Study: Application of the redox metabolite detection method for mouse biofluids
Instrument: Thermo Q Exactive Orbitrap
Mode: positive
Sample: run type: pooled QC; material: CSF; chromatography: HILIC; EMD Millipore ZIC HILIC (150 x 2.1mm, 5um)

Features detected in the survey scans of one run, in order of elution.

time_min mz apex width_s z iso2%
13.46 220.133 2.3e4 28 - -
13.46 147.102 2.1e4 13 - -
13.46 251.046 2.0e4 15 - -
13.46 422.337 1.7e4 11 - -
13.49 347.072 5.4e4 15 - -
13.49 147.076 4.9e4 15 - -
13.49 121.040 4.3e4 286 - -
13.49 526.431 4.2e4 22 - -
13.49 535.264 4.0e4 91 - -
13.49 166.097 3.7e4 115 - -
13.49 444.331 3.6e4 31 - -
13.49 414.005 3.2e4 11 - -
13.49 226.097 3.1e4 20 - -
13.49 109.101 3.0e4 50 - -
13.49 521.380 2.9e4 33 - -
13.49 244.190 2.9e4 46 - -
13.49 468.389 2.9e4 184 - -
13.49 380.337 2.8e4 11 - -
13.49 122.096 2.8e4 42 - -
13.49 252.123 2.8e4 20 - -
13.49 220.182 2.8e4 22 - -
13.49 115.123 2.8e4 28 - -
13.49 160.181 2.7e4 33 - -
13.49 211.169 2.3e4 18 - -
13.49 358.979 2.3e4 18 - -
13.49 332.999 2.3e4 9 - -
13.49 206.067 2.3e4 24 - -
13.49 460.269 2.2e4 11 - -
13.49 168.138 2.1e4 9 - -
13.49 181.122 2.1e4 42 - -
13.49 182.024 2.1e4 18 - -
13.49 193.159 2.0e4 18 - -
13.49 499.205 1.8e4 9 - -
13.49 100.039 1.8e4 18 - -
13.49 159.065 1.7e4 9 - -
13.53 198.112 3.5e4 99 - -
13.53 170.165 3.0e4 15 - -
13.53 179.064 2.5e4 39 - -
13.53 142.086 2.2e4 24 - -
13.53 116.107 2.1e4 18 - -
13.57 260.912 2.7e4 243 - -
13.57 280.162 2.4e4 13 - -
13.57 278.268 2.2e4 13 - -
13.60 125.038 4.0e4 53 - -
13.60 197.008 3.4e4 255 - -
13.60 465.376 2.8e4 20 - -
13.60 158.173 2.3e4 51 - -
13.60 425.287 2.0e4 15 - -
13.60 124.112 1.7e4 22 - -
13.60 126.091 1.7e4 11 - -
13.64 316.188 4.0e4 77 - -
13.64 90.091 3.2e4 88 - -
13.64 526.431 3.0e4 15 - -
13.64 273.960 2.8e4 39 - -
13.64 238.180 2.8e4 66 - -
13.64 185.092 2.3e4 9 - -
13.64 277.179 1.9e4 13 - -
13.64 234.149 1.8e4 9 - -
13.68 251.046 2.8e4 9 - -
13.68 160.120 2.7e4 13 - -
13.68 327.252 2.6e4 56 - -
13.68 166.064 2.4e4 18 - -
13.68 472.339 2.2e4 13 - -
13.68 759.220 2.1e4 11 - -
13.68 166.107 2.1e4 11 - -
13.68 223.096 1.7e4 11 - -
13.71 139.018 1.1e5 15 - -
13.71 140.959 2.7e4 88 - -
13.71 322.910 2.3e4 20 - -
13.75 424.362 2.3e4 9 - -
13.75 118.068 2.1e4 9 - -
13.75 169.086 2.0e4 15 - -
13.79 141.051 1.0e5 563 - -
13.79 122.006 6.0e4 280 - -
13.79 236.897 3.2e4 183 - -
13.79 166.046 2.3e4 20 - -
13.79 200.201 2.1e4 13 - -
13.79 180.110 2.0e4 18 - -
13.79 159.065 1.7e4 9 - -
13.82 186.185 2.6e4 31 - -
13.86 512.415 2.9e4 32 - -
13.86 261.120 2.6e4 55 - -
13.86 193.122 2.5e4 20 - -
13.86 261.946 2.1e4 45 - -
13.90 148.025 3.5e4 78 - -
13.90 226.097 2.8e4 9 - -
13.90 130.933 2.7e4 15 - -
13.90 464.143 2.7e4 11 - -
13.90 521.381 2.5e4 33 - -
13.90 137.025 1.7e4 9 - -
13.93 191.128 2.6e4 31 - -
13.93 533.387 1.6e4 8 - -
13.97 309.227 2.4e4 41 - -
13.97 155.982 2.2e4 10 - -
14.03 414.005 3.3e4 13 - -
14.03 445.119 2.9e4 30 - -
14.03 129.091 2.0e4 12 - -
14.03 112.039 1.8e4 20 - -
14.06 154.086 3.6e4 153 - -
14.06 249.067 2.8e4 17 - -
14.06 226.086 2.6e4 18 - -
14.06 405.299 2.3e4 47 - -
14.06 126.091 1.7e4 13 - -
14.08 199.091 3.7e4 24 - -
14.08 225.052 2.9e4 15 - -
14.08 759.220 2.7e4 14 - -
14.08 217.107 2.4e4 158 - -
14.08 215.164 2.4e4 136 - -
14.08 120.089 2.0e4 15 - -
14.08 121.101 1.8e4 22 - -
14.08 278.247 1.7e4 17 - -
14.11 191.077 1.2e5 21 - -
14.11 231.069 4.4e4 24 - -
14.11 209.075 3.5e4 23 - -
14.11 177.109 2.3e4 17 - -
14.11 183.138 2.2e4 33 - -
14.11 278.268 1.7e4 11 - -
14.13 449.366 3.2e4 224 - -
14.13 166.046 2.2e4 81 - -
14.13 294.206 2.1e4 14 - -
14.13 317.149 2.1e4 36 - -
14.13 499.204 2.0e4 23 - -
14.13 272.258 1.9e4 17 - -
14.13 191.103 1.9e4 14 - -
14.16 169.095 8.9e4 15 - -
14.16 98.984 4.5e4 62 - -
14.16 84.081 4.2e4 22 - -
14.16 173.165 3.9e4 290 - -
14.16 154.123 3.8e4 23 - -
14.16 465.376 3.6e4 138 - -
14.16 409.183 3.5e4 106 - -
14.16 358.979 3.4e4 65 - -
14.16 358.200 3.4e4 17 - -
14.16 570.456 2.8e4 150 - -
14.16 116.071 2.8e4 11 - -
14.16 297.040 2.8e4 18 - -
14.16 304.299 2.7e4 20 - -
14.16 312.167 2.6e4 118 - -
14.16 266.078 2.5e4 20 - -
14.16 247.226 2.5e4 50 - -
14.16 439.220 2.4e4 14 - -
14.16 363.046 2.3e4 14 - -
14.16 417.040 2.3e4 14 - -
14.16 159.065 2.0e4 31 - -
14.16 141.066 2.0e4 48 - -
14.16 194.154 2.0e4 25 - -
14.16 210.109 1.9e4 11 - -
14.16 290.268 1.9e4 15 - -
14.16 247.184 1.8e4 14 - -
14.16 234.134 1.8e4 8 - -
14.16 556.441 1.8e4 14 - -
14.16 331.016 1.6e4 17 - -
14.16 126.128 1.6e4 12 - -
14.18 129.102 5.9e4 20 - -
14.18 355.154 3.6e4 50 - -
14.18 131.086 2.4e4 69 - -
14.18 512.415 2.0e4 32 - -
14.18 180.102 1.9e4 19 - -
14.18 614.482 1.9e4 18 - -
14.18 448.349 1.7e4 12 - -
14.21 139.018 1.1e5 17 - -
14.21 267.112 3.2e4 21 - -
14.21 197.154 2.8e4 279 - -
14.21 223.096 2.5e4 17 - -
14.21 133.101 2.4e4 21 - -
14.21 99.055 2.2e4 28 - -
14.21 145.122 1.9e4 29 - -
14.21 251.135 1.9e4 18 - -
14.21 230.175 1.8e4 22 - -
14.23 352.921 1.8e4 15 - -
14.23 91.054 1.6e4 15 - -
14.26 415.211 2.9e4 197 - -
14.26 156.077 2.3e4 81 - -
14.26 417.238 1.8e4 37 - -
14.26 213.185 1.6e4 8 - -
14.28 460.269 2.3e4 15 - -
14.28 126.066 2.2e4 51 - -
14.28 297.057 2.0e4 26 - -
14.28 293.174 1.6e4 26 - -
14.31 153.102 1.9e4 12 - -
14.31 221.074 1.7e4 11 - -
14.33 175.132 1.9e4 8 - -
14.33 152.071 1.6e4 26 - -
14.36 211.169 3.1e4 290 - -
14.36 137.096 2.2e4 23 - -
14.36 154.948 2.1e4 30 - -
14.36 108.081 1.8e4 14 - -
14.36 151.075 1.6e4 11 - -
14.38 181.122 2.5e4 101 - -
14.38 147.102 2.5e4 118 - -
14.38 166.086 1.8e4 26 - -
14.38 292.908 1.8e4 20 - -
14.41 139.018 9.3e4 9 - -
14.41 96.957 6.2e4 413 - -
14.41 526.431 3.9e4 80 - -
14.41 322.909 2.5e4 35 - -
14.41 188.941 1.6e4 9 - -
14.41 149.114 1.6e4 20 - -
14.43 240.142 4.0e4 104 - -
14.43 424.363 3.2e4 161 - -
